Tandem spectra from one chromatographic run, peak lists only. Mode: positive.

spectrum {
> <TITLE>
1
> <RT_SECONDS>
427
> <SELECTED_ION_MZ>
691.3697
#MZ	rel. int.
125.095	3.4
137.059	3.4
365.140	10.9
369.230	3.0
411.365	7.2
418.257	2.8
504.426	3.0
571.426	7.3
611.473	5.8
631.425	4.0
689.394	3.6
689.433	3.7
689.481	8.9
691.367	100.0
}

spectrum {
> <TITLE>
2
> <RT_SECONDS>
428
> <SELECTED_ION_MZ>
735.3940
#MZ	rel. int.
142.946	3.5
337.111	6.8
421.202	4.6
615.444	9.0
616.458	5.6
633.452	4.0
723.458	3.6
731.424	3.6
731.526	3.5
732.434	10.2
732.496	3.6
733.349	4.6
733.443	17.7
735.396	100.0
}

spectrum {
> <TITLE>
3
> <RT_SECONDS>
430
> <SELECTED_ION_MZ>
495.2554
#MZ	rel. int.
89.057	3.8
133.084	4.0
173.026	4.4
191.184	3.3
199.036	2.9
283.173	7.2
307.083	3.7
307.112	4.3
417.347	3.1
439.202	9.9
480.405	2.8
493.335	13.6
493.569	2.7
495.261	100.0
}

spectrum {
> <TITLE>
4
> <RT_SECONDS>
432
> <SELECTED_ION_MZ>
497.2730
#MZ	rel. int.
266.160	1.8
315.179	3.1
365.200	2.9
385.147	3.4
441.213	14.0
442.211	2.7
483.378	1.7
494.327	1.8
494.370	2.0
494.565	29.6
495.256	17.0
495.331	6.3
495.571	15.5
497.273	100.0
}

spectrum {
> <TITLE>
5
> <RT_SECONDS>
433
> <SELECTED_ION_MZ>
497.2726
#MZ	rel. int.
83.080	2.5
155.010	2.7
212.245	3.0
365.190	13.7
385.146	4.9
393.210	5.1
441.216	7.3
494.346	2.9
494.566	52.9
495.193	2.6
495.258	38.2
495.334	9.3
495.573	29.0
497.272	100.0
}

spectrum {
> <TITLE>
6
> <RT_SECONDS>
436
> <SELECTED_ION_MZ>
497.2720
#MZ	rel. int.
295.234	2.8
385.148	4.0
386.152	5.6
441.208	17.7
442.215	5.8
479.331	3.2
479.400	3.1
480.395	3.9
494.342	3.4
494.566	55.9
495.256	10.3
495.355	6.0
495.567	12.5
497.273	100.0
}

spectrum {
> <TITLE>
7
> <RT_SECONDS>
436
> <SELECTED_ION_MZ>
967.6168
#MZ	rel. int.
197.131	5.5
339.190	5.6
417.238	5.4
494.360	8.4
497.284	5.9
499.371	5.6
615.423	8.2
701.500	5.1
921.601	10.4
922.610	8.9
963.657	13.2
964.641	5.4
965.489	7.7
967.621	100.0
}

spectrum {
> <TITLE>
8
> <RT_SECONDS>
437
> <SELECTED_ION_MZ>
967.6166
#MZ	rel. int.
87.030	4.0
105.033	4.1
276.204	5.6
356.272	4.4
484.394	4.1
498.354	4.3
649.396	6.2
781.948	5.1
921.613	7.9
922.602	5.8
963.656	4.9
965.571	7.4
965.650	5.1
967.622	100.0
}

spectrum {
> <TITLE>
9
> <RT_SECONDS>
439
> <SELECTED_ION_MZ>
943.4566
#MZ	rel. int.
87.044	2.8
179.069	2.0
259.033	4.1
315.095	12.0
471.171	3.2
481.275	4.1
499.242	3.8
527.235	4.7
545.244	5.4
601.313	100.0
602.316	31.0
603.317	8.0
}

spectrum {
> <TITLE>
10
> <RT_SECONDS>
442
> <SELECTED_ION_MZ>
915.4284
#MZ	rel. int.
259.037	5.2
315.097	11.4
527.235	3.0
545.246	3.4
601.313	100.0
602.315	33.3
603.317	6.8
}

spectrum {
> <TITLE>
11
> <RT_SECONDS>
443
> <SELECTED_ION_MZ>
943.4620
#MZ	rel. int.
179.068	6.5
259.038	2.6
315.098	8.9
481.279	6.5
483.381	3.0
484.391	3.3
485.365	6.4
486.367	3.0
545.249	3.3
601.209	2.6
601.310	100.0
602.312	31.6
603.311	10.5
941.563	2.3
}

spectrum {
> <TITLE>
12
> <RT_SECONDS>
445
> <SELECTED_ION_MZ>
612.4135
#MZ	rel. int.
117.090	7.6
175.134	8.6
244.167	4.4
315.095	4.8
316.099	5.5
597.451	5.3
601.412	4.8
609.398	6.2
609.427	6.2
609.488	5.9
609.929	5.9
610.377	4.3
610.466	7.4
612.413	100.0
}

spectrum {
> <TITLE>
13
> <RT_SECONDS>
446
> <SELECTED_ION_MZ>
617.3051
#MZ	rel. int.
167.069	7.1
179.068	6.4
259.029	3.9
315.094	5.4
323.088	3.7
337.107	3.7
401.284	4.6
561.245	4.2
613.917	7.0
614.423	11.4
615.354	4.5
615.421	10.3
615.462	9.0
617.306	100.0
}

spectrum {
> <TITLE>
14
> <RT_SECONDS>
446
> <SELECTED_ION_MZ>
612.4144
#MZ	rel. int.
83.086	4.6
117.092	9.1
167.065	3.9
175.136	4.8
186.127	4.6
259.040	4.3
337.103	4.7
595.319	7.1
601.924	4.0
609.376	8.1
609.426	3.9
609.916	3.8
610.437	6.8
612.416	100.0
}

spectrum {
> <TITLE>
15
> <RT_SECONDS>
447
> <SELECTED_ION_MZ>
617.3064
#MZ	rel. int.
259.032	6.6
269.135	5.3
315.099	11.2
317.175	4.8
333.108	4.1
337.100	8.1
515.231	4.4
561.248	6.0
613.420	6.9
613.917	13.9
614.422	7.1
615.425	14.3
615.586	4.4
617.304	100.0
}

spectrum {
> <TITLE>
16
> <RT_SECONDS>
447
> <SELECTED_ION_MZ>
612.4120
#MZ	rel. int.
117.093	7.9
142.948	3.1
175.135	4.1
274.194	3.1
297.225	3.0
389.255	3.4
534.297	3.5
608.864	5.4
609.339	6.1
609.406	4.4
609.937	3.9
610.316	3.9
610.568	3.1
612.412	100.0
}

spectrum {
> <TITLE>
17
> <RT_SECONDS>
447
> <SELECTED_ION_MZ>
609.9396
#MZ	rel. int.
89.022	22.0
99.079	30.8
117.093	50.8
207.103	21.0
215.136	30.8
233.179	33.8
262.131	21.0
273.183	31.8
293.213	24.6
533.351	22.0
595.320	26.1
607.414	28.2
607.453	21.5
608.375	100.0
}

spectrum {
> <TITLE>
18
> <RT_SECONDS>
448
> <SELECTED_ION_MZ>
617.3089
#MZ	rel. int.
85.103	5.4
179.066	11.8
259.030	5.3
269.134	9.0
315.096	16.2
389.128	5.7
389.170	5.8
401.283	7.4
476.814	4.9
613.918	10.6
614.423	8.9
615.359	8.8
615.424	24.2
617.308	100.0
}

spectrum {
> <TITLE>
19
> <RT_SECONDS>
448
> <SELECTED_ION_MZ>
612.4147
#MZ	rel. int.
89.057	5.2
101.098	5.1
157.104	4.5
175.130	11.0
209.056	7.3
302.212	5.3
563.367	5.6
595.326	4.4
608.872	9.8
609.377	7.3
609.410	5.2
609.945	9.8
610.407	6.5
612.415	100.0
}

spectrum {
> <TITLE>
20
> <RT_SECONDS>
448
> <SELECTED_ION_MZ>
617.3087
#MZ	rel. int.
233.152	4.1
259.036	6.3
269.140	4.4
315.095	4.6
389.164	3.8
487.180	5.2
515.236	4.0
561.246	3.9
599.424	4.6
613.904	4.7
614.400	5.9
615.362	4.5
615.440	14.0
617.306	100.0
}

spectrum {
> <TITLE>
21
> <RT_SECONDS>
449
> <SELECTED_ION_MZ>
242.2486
#MZ	rel. int.
83.086	4.1
86.102	4.9
133.059	4.5
136.985	3.2
210.018	4.5
231.293	3.6
242.249	100.0
}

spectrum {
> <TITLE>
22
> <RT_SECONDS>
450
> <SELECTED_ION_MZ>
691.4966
#MZ	rel. int.
99.042	6.2
109.070	5.9
163.150	6.8
227.125	4.4
325.211	4.8
337.114	4.2
345.202	4.4
579.335	4.2
685.425	7.5
688.417	4.9
688.481	13.6
689.434	6.1
689.500	9.9
691.498	100.0
}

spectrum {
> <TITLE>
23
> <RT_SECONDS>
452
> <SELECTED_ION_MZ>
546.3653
#MZ	rel. int.
177.054	49.7
179.070	15.8
223.061	54.2
241.069	22.4
251.054	100.0
252.057	23.8
269.064	26.2
307.116	21.6
325.123	39.3
381.191	90.2
455.267	49.8
477.245	21.2
543.388	70.6
544.390	20.9
}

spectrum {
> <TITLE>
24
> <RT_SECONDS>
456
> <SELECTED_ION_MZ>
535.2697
#MZ	rel. int.
282.284	5.4
404.202	4.8
419.232	5.3
433.198	4.2
434.249	6.1
435.220	5.9
435.249	8.0
436.257	4.3
447.213	10.8
448.216	5.1
461.247	4.5
507.274	5.2
533.367	7.5
535.273	100.0
}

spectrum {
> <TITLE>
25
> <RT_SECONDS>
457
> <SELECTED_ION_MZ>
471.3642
#MZ	rel. int.
95.087	2.7
137.098	2.4
143.090	2.4
145.107	3.4
181.008	3.0
199.130	3.4
217.158	2.7
229.188	3.4
297.204	2.9
304.124	3.2
433.311	2.5
453.333	2.8
469.320	10.3
471.367	100.0
}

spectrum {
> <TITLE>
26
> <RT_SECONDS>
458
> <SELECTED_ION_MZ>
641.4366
#MZ	rel. int.
117.087	5.5
175.134	8.4
215.143	7.6
233.175	8.5
244.166	4.6
283.262	5.9
325.196	15.7
326.207	4.5
337.108	8.9
529.365	4.3
545.387	5.0
638.946	7.6
639.446	11.5
641.436	100.0
}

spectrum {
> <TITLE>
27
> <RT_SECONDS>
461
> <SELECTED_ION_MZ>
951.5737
#MZ	rel. int.
133.100	3.9
250.301	6.3
267.125	3.3
358.268	3.7
401.286	4.4
489.342	3.0
503.245	4.0
523.359	6.2
524.677	3.7
657.007	3.9
948.732	3.3
949.564	3.0
949.643	3.7
951.573	100.0
}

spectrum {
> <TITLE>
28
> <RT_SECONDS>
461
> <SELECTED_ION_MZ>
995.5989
#MZ	rel. int.
143.088	2.7
489.346	2.7
523.353	3.8
524.365	4.0
549.374	2.6
621.418	2.6
635.327	2.8
820.977	2.6
855.020	2.6
896.959	2.7
991.654	3.9
992.694	5.6
993.588	3.3
995.603	100.0
}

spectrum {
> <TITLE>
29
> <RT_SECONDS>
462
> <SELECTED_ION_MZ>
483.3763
#MZ	rel. int.
97.067	1.5
109.103	2.1
124.126	1.6
189.111	2.0
227.126	2.7
233.070	1.4
265.233	1.5
373.717	1.5
467.375	1.6
470.394	1.3
481.236	1.7
481.356	42.4
481.550	1.6
483.380	100.0
}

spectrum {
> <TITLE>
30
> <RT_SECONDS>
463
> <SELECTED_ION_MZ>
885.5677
#MZ	rel. int.
128.861	4.1
367.108	11.2
411.145	7.7
445.317	4.9
455.168	4.4
489.340	7.6
490.342	4.6
533.362	13.6
534.369	7.7
577.386	6.4
882.622	6.1
882.695	5.5
883.589	7.2
885.567	100.0
}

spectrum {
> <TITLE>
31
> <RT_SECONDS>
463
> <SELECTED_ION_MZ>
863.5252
#MZ	rel. int.
169.034	3.9
445.320	4.9
523.363	9.2
524.356	4.8
549.371	3.7
551.322	46.2
552.220	5.1
552.327	17.0
553.320	5.6
859.625	4.4
860.565	5.4
861.515	3.8
861.570	5.5
863.520	100.0
}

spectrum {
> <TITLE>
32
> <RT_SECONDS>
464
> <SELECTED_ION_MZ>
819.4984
#MZ	rel. int.
89.062	4.2
181.084	2.7
373.205	3.4
459.207	2.7
489.341	4.7
505.342	3.2
663.458	2.9
815.532	6.0
816.498	3.6
816.572	3.2
816.632	3.8
817.462	3.3
817.531	11.1
819.497	100.0
}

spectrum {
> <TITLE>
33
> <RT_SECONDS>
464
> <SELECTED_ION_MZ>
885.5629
#MZ	rel. int.
89.061	6.5
279.057	5.8
323.088	7.8
367.120	9.3
427.301	6.1
445.314	7.1
455.170	7.9
471.328	6.5
489.338	12.8
507.286	6.0
533.367	15.6
534.367	20.8
883.553	9.7
885.569	100.0
}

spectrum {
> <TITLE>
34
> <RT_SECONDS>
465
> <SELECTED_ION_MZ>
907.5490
#MZ	rel. int.
133.086	2.1
157.104	2.0
323.195	2.3
355.700	2.1
445.231	2.4
455.376	1.9
489.340	2.8
499.355	1.9
551.328	2.0
571.344	3.0
904.212	1.9
904.633	2.9
905.558	2.6
907.549	100.0
}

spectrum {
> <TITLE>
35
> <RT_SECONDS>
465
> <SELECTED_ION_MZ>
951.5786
#MZ	rel. int.
125.002	3.2
142.947	2.4
313.239	3.6
316.159	2.5
401.290	4.8
445.314	2.6
489.335	4.3
529.387	2.6
609.317	2.4
795.428	3.0
947.673	3.5
949.562	3.0
949.628	3.1
951.579	100.0
}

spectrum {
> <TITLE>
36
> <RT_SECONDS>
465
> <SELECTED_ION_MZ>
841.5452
#MZ	rel. int.
357.255	7.8
365.136	9.8
367.109	10.2
401.286	14.3
411.139	7.3
445.310	25.7
489.338	19.8
490.342	9.4
507.270	8.0
551.288	9.1
837.569	14.8
838.611	8.3
839.520	7.6
841.542	100.0
}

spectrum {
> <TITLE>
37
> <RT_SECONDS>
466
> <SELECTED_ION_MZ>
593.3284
#MZ	rel. int.
101.064	8.6
115.072	11.9
183.126	12.4
271.141	9.1
295.239	8.6
310.313	17.8
341.398	8.6
538.320	11.0
583.360	8.9
590.426	15.9
591.262	9.1
591.334	35.5
591.408	29.0
593.329	100.0
}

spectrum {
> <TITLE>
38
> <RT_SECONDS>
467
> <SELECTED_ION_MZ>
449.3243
#MZ	rel. int.
98.106	5.6
123.081	6.2
187.157	6.8
233.226	7.6
248.986	9.5
279.710	6.0
393.327	5.8
402.312	6.8
429.343	5.8
447.076	6.2
447.286	8.7
447.347	9.5
447.389	6.0
449.324	100.0
}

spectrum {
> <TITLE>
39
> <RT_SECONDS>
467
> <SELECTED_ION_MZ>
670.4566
#MZ	rel. int.
117.089	11.2
186.125	9.7
273.195	5.4
353.265	4.8
365.136	7.3
429.277	6.2
663.906	5.2
667.453	16.2
667.513	29.2
667.984	11.7
668.328	4.7
668.474	15.5
668.516	19.5
670.456	100.0
}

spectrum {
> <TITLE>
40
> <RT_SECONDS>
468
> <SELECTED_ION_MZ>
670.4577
#MZ	rel. int.
117.090	6.5
177.029	3.8
215.140	4.2
365.136	7.3
366.139	4.1
371.243	4.1
659.457	5.2
667.439	10.5
667.512	24.6
667.974	9.7
668.480	12.3
668.519	8.5
668.540	7.9
670.458	100.0
}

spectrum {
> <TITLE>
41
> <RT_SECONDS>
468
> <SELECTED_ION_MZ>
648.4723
#MZ	rel. int.
117.090	14.9
137.106	5.4
146.115	5.4
175.134	10.5
233.176	8.9
262.205	2.6
291.218	2.2
337.104	100.0
338.109	12.0
494.282	2.4
645.428	6.8
645.476	6.7
646.432	3.6
646.493	4.3
}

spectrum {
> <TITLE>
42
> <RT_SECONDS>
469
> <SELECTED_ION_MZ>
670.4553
#MZ	rel. int.
101.097	3.4
117.094	12.1
175.132	3.6
325.205	7.4
365.137	6.2
366.140	3.5
371.246	4.8
667.390	4.2
667.449	5.2
667.510	11.2
667.978	8.4
668.366	4.4
668.505	15.0
670.456	100.0
}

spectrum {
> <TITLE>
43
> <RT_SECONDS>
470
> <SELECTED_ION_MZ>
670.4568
#MZ	rel. int.
117.092	8.8
175.135	3.8
186.127	4.5
215.145	2.6
325.197	6.8
337.107	3.3
365.136	6.7
505.347	3.1
621.421	2.9
667.438	4.5
667.512	15.7
667.986	9.7
668.497	6.0
670.459	100.0
}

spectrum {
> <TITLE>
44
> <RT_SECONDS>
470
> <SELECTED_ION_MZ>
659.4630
#MZ	rel. int.
101.097	27.1
117.091	59.8
157.108	31.2
175.133	100.0
186.119	55.4
215.144	58.9
217.076	18.5
233.174	59.2
244.167	50.3
273.186	26.5
331.219	20.5
447.290	18.5
621.413	21.1
657.449	20.2
}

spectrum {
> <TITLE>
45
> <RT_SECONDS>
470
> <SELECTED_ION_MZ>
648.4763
#MZ	rel. int.
99.082	4.2
101.095	5.0
117.091	20.1
157.120	8.4
175.131	23.4
204.152	14.5
233.176	15.8
234.178	4.4
309.228	4.0
337.104	100.0
338.107	21.7
641.408	5.0
645.412	7.1
646.947	6.0
}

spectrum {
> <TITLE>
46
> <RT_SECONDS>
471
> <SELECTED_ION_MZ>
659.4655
#MZ	rel. int.
81.031	29.5
117.091	100.0
157.103	25.5
175.132	37.2
176.133	13.4
186.127	40.7
215.147	30.6
233.173	48.3
244.165	45.2
302.203	15.2
389.254	15.1
505.337	13.3
644.466	13.3
659.460	27.9
}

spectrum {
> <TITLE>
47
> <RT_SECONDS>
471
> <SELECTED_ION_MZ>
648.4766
#MZ	rel. int.
99.081	6.4
101.096	5.4
108.086	8.6
117.090	35.7
137.109	9.1
166.128	5.8
175.134	19.6
195.145	6.8
204.154	12.1
233.177	16.3
262.193	5.7
337.105	100.0
338.112	22.2
645.478	5.9
}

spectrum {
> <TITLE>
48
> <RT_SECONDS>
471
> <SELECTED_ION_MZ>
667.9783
#MZ	rel. int.
101.096	17.5
117.090	28.5
175.133	18.4
186.124	12.5
233.178	9.9
273.187	20.4
302.709	11.9
325.197	15.0
357.269	11.4
365.140	14.4
659.461	10.7
665.434	100.0
666.441	22.4
667.972	23.8
}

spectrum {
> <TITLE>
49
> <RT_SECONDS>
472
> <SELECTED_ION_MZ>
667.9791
#MZ	rel. int.
101.096	11.0
117.088	13.7
175.132	21.3
215.145	15.1
279.062	10.8
325.202	17.3
337.104	11.6
357.267	12.8
365.138	18.5
659.461	14.1
665.432	100.0
665.494	14.7
666.434	33.5
667.978	21.6
}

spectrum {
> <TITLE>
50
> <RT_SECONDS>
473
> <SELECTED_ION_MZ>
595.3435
#MZ	rel. int.
97.105	4.8
139.109	3.7
156.101	3.0
310.088	3.3
310.311	7.7
311.306	3.3
493.240	4.9
537.265	4.5
540.276	3.2
577.469	3.4
593.331	26.0
593.396	7.3
593.426	6.6
595.348	100.0
}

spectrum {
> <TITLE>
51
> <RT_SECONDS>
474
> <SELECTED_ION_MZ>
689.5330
#MZ	rel. int.
133.083	8.1
195.134	8.3
279.228	32.2
280.235	16.5
297.245	18.2
315.253	30.9
337.099	7.8
357.280	28.6
358.283	14.0
671.452	8.3
686.499	10.4
687.346	9.4
687.422	100.0
687.490	45.1
}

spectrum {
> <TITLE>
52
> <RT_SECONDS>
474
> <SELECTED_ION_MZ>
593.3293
#MZ	rel. int.
119.083	5.3
155.078	5.4
195.130	5.1
204.049	5.1
206.061	6.8
257.027	9.7
310.310	7.1
337.324	5.1
397.320	7.4
539.284	8.4
557.465	8.5
590.413	5.5
591.394	23.3
593.332	100.0
}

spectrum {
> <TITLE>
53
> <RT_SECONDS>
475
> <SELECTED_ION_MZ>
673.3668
#MZ	rel. int.
117.090	3.6
203.127	4.4
313.084	4.3
379.208	3.5
407.204	17.0
408.206	4.7
617.306	5.3
669.457	7.3
669.948	16.6
670.457	52.2
670.956	46.4
671.405	7.2
671.466	20.3
673.365	100.0
}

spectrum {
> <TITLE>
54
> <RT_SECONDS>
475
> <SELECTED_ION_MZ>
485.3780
#MZ	rel. int.
90.057	7.1
95.089	6.0
164.148	5.4
169.047	6.7
189.127	7.1
199.138	5.6
209.113	8.2
231.136	5.8
288.214	5.4
355.278	5.6
396.318	5.8
469.393	6.0
483.365	13.4
485.382	100.0
}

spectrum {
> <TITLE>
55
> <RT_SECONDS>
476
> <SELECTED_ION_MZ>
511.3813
#MZ	rel. int.
99.046	24.7
187.157	34.0
189.160	29.3
191.181	28.8
203.172	72.6
256.272	29.8
263.199	25.1
327.285	22.8
451.366	23.3
508.580	100.0
509.235	30.2
509.374	44.2
509.543	25.1
509.580	48.8
}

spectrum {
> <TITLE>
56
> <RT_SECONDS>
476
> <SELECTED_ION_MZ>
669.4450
#MZ	rel. int.
153.089	13.6
213.071	13.3
233.176	22.3
357.259	14.8
357.300	18.3
365.133	13.9
401.215	19.4
405.128	17.1
407.207	14.2
666.408	26.7
666.443	31.6
666.964	13.3
667.486	44.9
669.450	100.0
}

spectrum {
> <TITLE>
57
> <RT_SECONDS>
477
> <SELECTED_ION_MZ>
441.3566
#MZ	rel. int.
87.084	7.8
121.099	10.2
123.113	9.8
133.101	8.0
205.190	11.5
245.139	7.8
252.051	8.0
259.096	7.1
334.209	10.0
425.353	7.3
438.505	100.0
439.349	13.7
439.507	63.0
441.363	75.1
}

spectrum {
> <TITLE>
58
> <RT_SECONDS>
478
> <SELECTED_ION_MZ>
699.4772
#MZ	rel. int.
81.030	6.6
117.092	9.1
166.132	6.2
175.137	11.8
186.124	6.7
313.200	8.4
365.109	6.3
540.417	8.1
540.470	12.3
687.476	7.0
697.001	17.7
697.436	7.7
697.494	17.6
699.479	100.0
}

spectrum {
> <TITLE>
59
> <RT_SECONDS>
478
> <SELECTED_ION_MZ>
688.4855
#MZ	rel. int.
115.076	21.7
117.091	100.0
175.132	91.6
186.126	67.1
233.173	22.5
244.168	45.8
273.185	19.6
291.214	27.1
407.242	20.4
479.254	52.9
497.271	23.3
685.433	20.8
685.478	28.7
686.482	33.7
}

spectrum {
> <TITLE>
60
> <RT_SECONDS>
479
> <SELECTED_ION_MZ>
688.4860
#MZ	rel. int.
117.092	100.0
175.134	94.4
186.128	55.8
215.146	27.0
233.176	43.8
244.168	78.5
291.215	24.0
309.230	29.2
313.233	25.7
371.232	25.3
407.301	26.2
497.268	34.8
685.444	29.2
686.503	24.0
}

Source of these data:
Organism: Homo sapiens
Acquired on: maXis
Sample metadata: material: feces
Study: Danone fermentation study
Keywords: fecal, fermentation, fermented foods
